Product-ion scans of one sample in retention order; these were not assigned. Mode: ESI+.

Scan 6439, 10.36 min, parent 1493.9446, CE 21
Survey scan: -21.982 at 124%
309.8372	2
579.2693	2
873.4029	3
875.4170	10
901.4366	12
903.4494	3
1493.9399	100

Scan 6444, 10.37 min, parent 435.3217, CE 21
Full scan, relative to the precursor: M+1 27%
115.0229	29
135.9866	28
248.1064	32
435.3263	100

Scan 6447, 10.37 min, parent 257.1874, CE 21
51.9383	1
53.9060	1
109.0637	1
110.9683	1
119.0157	1
194.0093	1
195.0121	3
212.1974	1
257.1874	100

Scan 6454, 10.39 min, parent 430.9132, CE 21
60.0809	9
62.9287	4
64.9775	9
72.9456	3
84.8882	4
153.9219	3
158.9641	100
186.9971	3
246.9904	4
348.2834	4
430.9148	19

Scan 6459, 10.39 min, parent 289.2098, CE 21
64.3518	22
68.2992	22
76.1120	21
88.1121	100
114.7399	22
121.6458	19
126.8992	23
130.2770	24
201.0902	22

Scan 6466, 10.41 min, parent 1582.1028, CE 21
188.7913	92
287.1744	80
414.4576	100
463.3848	82
756.3713	96
1075.2253	100

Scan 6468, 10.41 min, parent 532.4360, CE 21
103.8938	34
128.0579	33
142.1225	100
253.9703	28
266.0568	32
440.9070	33
455.1641	30

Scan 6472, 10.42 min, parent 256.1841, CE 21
194.0092	5
256.1840	100

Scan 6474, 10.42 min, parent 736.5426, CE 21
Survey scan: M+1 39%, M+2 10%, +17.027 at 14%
91.9664	2
156.0762	2
277.1334	2
392.4822	3
429.4198	3
551.3281	9
607.3892	13
663.4540	11
736.5426	100

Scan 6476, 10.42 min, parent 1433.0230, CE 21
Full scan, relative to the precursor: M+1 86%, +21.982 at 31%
150.8133	25
152.8642	26
245.7815	29
395.6865	27
424.2319	27
561.4913	33
575.5031	98
589.5185	100
744.7372	30
800.3452	28
1129.2212	29
1136.2489	29
1415.9907	62

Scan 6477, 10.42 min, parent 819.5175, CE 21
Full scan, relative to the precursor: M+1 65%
103.8783	61
120.0843	77
156.1750	83
634.5861	100
783.7922	81

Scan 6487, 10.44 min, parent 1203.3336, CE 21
149.0448	52
167.0552	15
221.0843	82
222.0854	16
225.0432	41
239.0952	47
281.0515	54
282.0515	16
285.0096	21
295.1033	23
299.0623	75
300.0629	18
341.0182	25
342.0178	12
355.0702	100
356.0702	44
357.0685	25
359.0291	52
360.0292	25
361.0272	26
415.0367	27
416.0372	16
417.0338	10
429.0891	67
430.0894	21
431.0878	26
503.1060	12
1187.3020	22

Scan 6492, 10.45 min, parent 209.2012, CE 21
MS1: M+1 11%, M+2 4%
149.0233	4
167.0339	1
209.2011	100

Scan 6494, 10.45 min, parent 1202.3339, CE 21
149.0447	9
177.1647	1
221.0844	16
222.7902	2
225.0432	9
227.1295	1
239.0953	7
281.0515	9
285.0094	4
295.1037	3
299.0615	18
341.0184	7
342.0197	2
344.9781	2
349.9710	2
355.0701	30
359.0280	11
360.2834	1
400.9836	2
415.0368	7
429.0885	19
503.1068	7
1046.0629	2
1185.3152	2
1202.3333	100

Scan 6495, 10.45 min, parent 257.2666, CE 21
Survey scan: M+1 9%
80.0590	1
152.8358	1
161.0992	1
195.0124	2
196.0049	2
202.0900	1
257.2667	100

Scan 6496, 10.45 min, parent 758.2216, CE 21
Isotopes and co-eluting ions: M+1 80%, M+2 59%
149.0449	7
167.0551	3
168.0199	3
184.0732	33
218.1340	3
221.0849	9
225.0427	6
239.0952	5
281.0508	14
283.8684	3
299.0612	29
341.0189	10
355.0696	15
359.0288	13
415.0356	14
429.0895	11
437.4028	3
503.1062	10
758.2211	100

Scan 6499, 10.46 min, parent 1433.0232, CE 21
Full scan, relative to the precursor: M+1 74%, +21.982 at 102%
160.9385	30
301.0385	32
414.4478	31
480.4904	34
566.6102	33
575.5007	41
576.5042	54
666.7997	30
1076.0435	36
1361.2080	100

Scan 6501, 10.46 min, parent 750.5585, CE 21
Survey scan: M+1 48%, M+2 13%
88.1120	100
339.2900	1
451.4134	1
607.3885	2
663.4533	2
715.6570	3
750.5578	58

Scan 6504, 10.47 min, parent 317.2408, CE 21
79.9617	10
102.1277	100
102.8494	9
117.0672	10
279.9252	11

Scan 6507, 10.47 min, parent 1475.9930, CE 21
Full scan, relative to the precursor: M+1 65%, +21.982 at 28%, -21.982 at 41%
274.9691	100
275.9009	10
277.1634	10
426.0480	10
458.0376	11
575.5035	23
576.5071	24
601.5196	29
602.5220	14
603.5338	17
627.5323	15
628.5351	13
809.0190	12
849.4610	25
873.4632	12
876.4869	24
901.4919	10
902.5016	11
1321.2810	10
1476.0001	22

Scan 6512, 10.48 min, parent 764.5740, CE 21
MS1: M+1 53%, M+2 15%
102.1277	100
551.3290	1
607.3911	1
663.4545	1
764.5742	35

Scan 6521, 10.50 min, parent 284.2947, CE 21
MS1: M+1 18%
284.0560	1
284.2946	100

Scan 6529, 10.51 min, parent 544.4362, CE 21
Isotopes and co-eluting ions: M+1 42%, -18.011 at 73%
67.0662	73
103.8617	67
111.8855	62
112.0513	81
158.9641	100
180.7807	63
216.8706	67
227.0836	85
403.0313	74
405.8200	59
431.2238	66

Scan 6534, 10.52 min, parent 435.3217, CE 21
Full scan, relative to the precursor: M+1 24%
57.0227	29
83.0057	28
131.9960	29
198.1997	32
216.7456	27
435.3255	100

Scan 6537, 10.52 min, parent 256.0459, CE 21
88.0757	8
125.1074	9
194.0094	61
256.0461	100

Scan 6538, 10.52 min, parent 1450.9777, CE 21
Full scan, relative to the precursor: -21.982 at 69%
231.2633	4
256.9584	8
265.2520	8
274.9693	100
375.9828	5
575.5033	84
576.5043	9
577.2173	4
577.5170	5
601.5146	4
603.5345	79
604.5380	8
625.5200	4
692.5282	4
849.4656	48
877.4960	74
878.4997	8

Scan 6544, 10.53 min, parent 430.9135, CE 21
60.0808	12
64.9774	12
103.9567	4
158.9640	100
251.8799	4
328.9808	4
430.9150	19

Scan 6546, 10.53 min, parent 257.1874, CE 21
75.0275	1
140.8726	1
163.8442	1
191.0271	1
195.0127	4
196.0052	1
206.2426	1
206.9135	1
257.1876	100

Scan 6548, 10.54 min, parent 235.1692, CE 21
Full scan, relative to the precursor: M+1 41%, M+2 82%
54.9439	1
160.9618	1
178.8571	1
179.1065	1
235.1690	100

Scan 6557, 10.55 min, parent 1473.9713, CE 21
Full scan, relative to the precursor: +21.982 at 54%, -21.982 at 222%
158.2086	1
171.9425	1
244.7993	1
252.2670	1
265.2525	2
274.9684	1
278.9402	8
296.9514	6
296.9688	1
309.1082	1
575.5027	10
599.2079	2
603.5359	9
624.7382	1
717.4391	2
745.4703	2
853.4349	9
871.4471	15
881.4649	7
899.4777	14
900.4824	1
982.6606	1
1473.9725	100

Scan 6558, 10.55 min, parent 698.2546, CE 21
74.0965	27
106.0794	23
202.0655	35
213.1239	21
221.0843	36
225.0436	34
238.0870	24
239.0955	47
336.1192	21
343.1766	19
369.1214	38
507.2679	24
616.6441	21
641.8275	25
698.2575	100

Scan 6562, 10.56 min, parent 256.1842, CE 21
88.0757	1
125.1073	1
194.0094	5
256.1841	100

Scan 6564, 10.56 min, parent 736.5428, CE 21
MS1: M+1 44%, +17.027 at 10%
135.9115	2
137.9846	2
432.2893	3
495.2651	5
502.8512	2
551.3276	8
607.3890	12
611.0411	3
663.4542	13
736.5424	100

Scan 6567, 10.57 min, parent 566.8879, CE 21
64.9774	35
88.1127	31
158.9643	67
173.0882	30
204.9420	32
281.2950	42
282.2787	77
282.2982	62
283.2829	71
299.3066	53
300.3089	61
309.3261	36
310.3094	56
310.3300	53
311.3154	100
327.3381	93
328.3399	74
452.7894	30
453.1794	32

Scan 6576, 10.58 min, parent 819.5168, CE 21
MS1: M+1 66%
156.1750	100
246.2726	45
330.9008	52
336.0243	47
349.1343	48
455.9965	51
634.5843	53
731.1982	49

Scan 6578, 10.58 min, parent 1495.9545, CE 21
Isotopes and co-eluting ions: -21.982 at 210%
280.6933	16
281.3460	13
599.2112	28
601.5170	29
603.5327	22
621.1939	14
627.5335	25
742.5942	13
813.8305	13
875.4193	72
876.4230	92
894.4316	20
903.4482	100
904.4501	82
1151.1787	14
1191.7085	15
1192.7216	23
1213.6975	19
1214.6826	32
1242.7371	18
1495.9537	98

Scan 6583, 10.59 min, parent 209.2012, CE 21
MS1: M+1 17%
149.0233	4
167.0335	1
209.2010	100

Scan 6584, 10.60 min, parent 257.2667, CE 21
50.9493	1
78.8708	1
91.0806	1
122.1120	1
187.2381	1
195.0128	2
196.0051	2
257.2669	100

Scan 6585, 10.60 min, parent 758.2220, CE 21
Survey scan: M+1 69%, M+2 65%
91.9558	3
143.8181	3
146.0528	3
149.0449	8
184.0732	27
203.0852	15
221.0843	7
225.0427	5
239.0954	6
266.0621	3
281.0511	14
288.7295	3
299.0616	30
341.0185	13
355.0694	15
359.0293	17
415.0362	18
429.0887	13
432.0005	3
503.1071	11
617.3864	3
758.2211	100

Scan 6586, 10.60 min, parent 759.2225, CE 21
91.0993	4
184.0732	47
221.0847	6
246.1846	4
281.0511	13
282.0505	6
299.0616	19
300.0622	11
341.0184	8
351.1923	4
355.0704	8
356.0713	9
359.0273	6
360.0294	5
415.0352	6
416.0353	7
430.0907	7
504.1121	5
759.2219	100

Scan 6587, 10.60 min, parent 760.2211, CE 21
80.9479	4
149.0447	4
150.1040	2
158.9638	4
184.0732	100
225.0424	4
281.0516	5
283.0487	4
299.0615	7
301.0601	7
341.0191	4
352.8984	3
355.0692	4
361.0255	4
417.0325	6
431.0868	4
434.0864	3
467.0246	3
488.8711	3
505.1064	4
527.6184	3
760.2209	58

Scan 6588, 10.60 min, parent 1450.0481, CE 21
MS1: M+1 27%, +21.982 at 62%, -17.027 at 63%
233.8381	36
274.9687	67
575.5035	85
576.5076	84
577.5142	62
601.5178	73
603.5320	41
604.5381	61
605.5431	84
627.3561	35
920.1557	35
1244.5548	44
1432.7031	35
1433.0226	100

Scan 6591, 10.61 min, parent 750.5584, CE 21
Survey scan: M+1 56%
88.1120	100
551.3289	1
607.3915	1
663.4554	1
750.5582	62

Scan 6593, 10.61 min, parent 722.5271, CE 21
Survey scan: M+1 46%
77.9461	2
130.8823	2
208.0437	2
229.0614	2
229.0867	2
495.2672	9
551.3271	16
607.3902	28
663.4530	29
722.5268	100

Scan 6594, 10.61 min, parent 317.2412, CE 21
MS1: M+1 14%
102.1277	100
107.1407	10
109.9700	10
168.8896	9
175.9564	9

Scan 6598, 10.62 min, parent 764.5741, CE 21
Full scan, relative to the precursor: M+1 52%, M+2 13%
102.1277	100
103.1311	32
157.9780	12
387.7292	12
421.4388	12

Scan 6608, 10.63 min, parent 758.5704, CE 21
112.9136	8
122.9365	8
147.0322	8
149.0448	29
184.0732	79
221.0839	28
225.0430	17
239.0948	23
281.0504	56
291.0161	9
299.0613	100
300.0618	17
341.0179	34
344.9767	11
355.0692	54
359.0284	53
360.0295	9
389.6580	8
415.0361	50
424.3623	8
429.0891	48
430.0917	12
503.1071	29
504.1092	13
699.5373	8
758.5684	74

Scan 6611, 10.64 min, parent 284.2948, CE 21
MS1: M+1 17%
284.0554	1
284.2946	100

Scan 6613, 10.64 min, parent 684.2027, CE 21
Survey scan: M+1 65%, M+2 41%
73.0468	5
131.0748	4
136.8195	4
147.0175	4
149.0448	6
182.9201	4
221.0846	7
225.0428	9
239.0953	6
281.0499	4
299.0623	8
341.0190	13
355.0696	22
359.0291	21
429.0880	36
489.0559	5
509.0627	4
684.2036	100

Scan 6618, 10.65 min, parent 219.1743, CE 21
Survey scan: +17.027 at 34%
144.0107	2
163.0249	2
177.0912	2
203.0855	11
219.1743	100

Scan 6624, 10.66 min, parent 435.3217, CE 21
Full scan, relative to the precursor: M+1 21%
92.9978	22
98.0123	25
143.0514	25
327.3314	24
332.0545	27
435.3245	100

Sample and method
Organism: Homo sapiens; human cytomegalovirus
Acquired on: Thermo Orbitrap Exploris 240
Preparation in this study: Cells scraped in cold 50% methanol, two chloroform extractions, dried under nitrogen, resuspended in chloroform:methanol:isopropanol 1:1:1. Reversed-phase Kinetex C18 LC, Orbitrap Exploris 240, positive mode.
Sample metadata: material: cultured primary fibroblast cells; time: 72 hours post infection; strain: primary human foreskin fibroblasts (HFF); dose: 100 ug/mL; treatment: HCMV infection with phosphonoacetic acid; method: positive mode, reversed phase C18
Dataset: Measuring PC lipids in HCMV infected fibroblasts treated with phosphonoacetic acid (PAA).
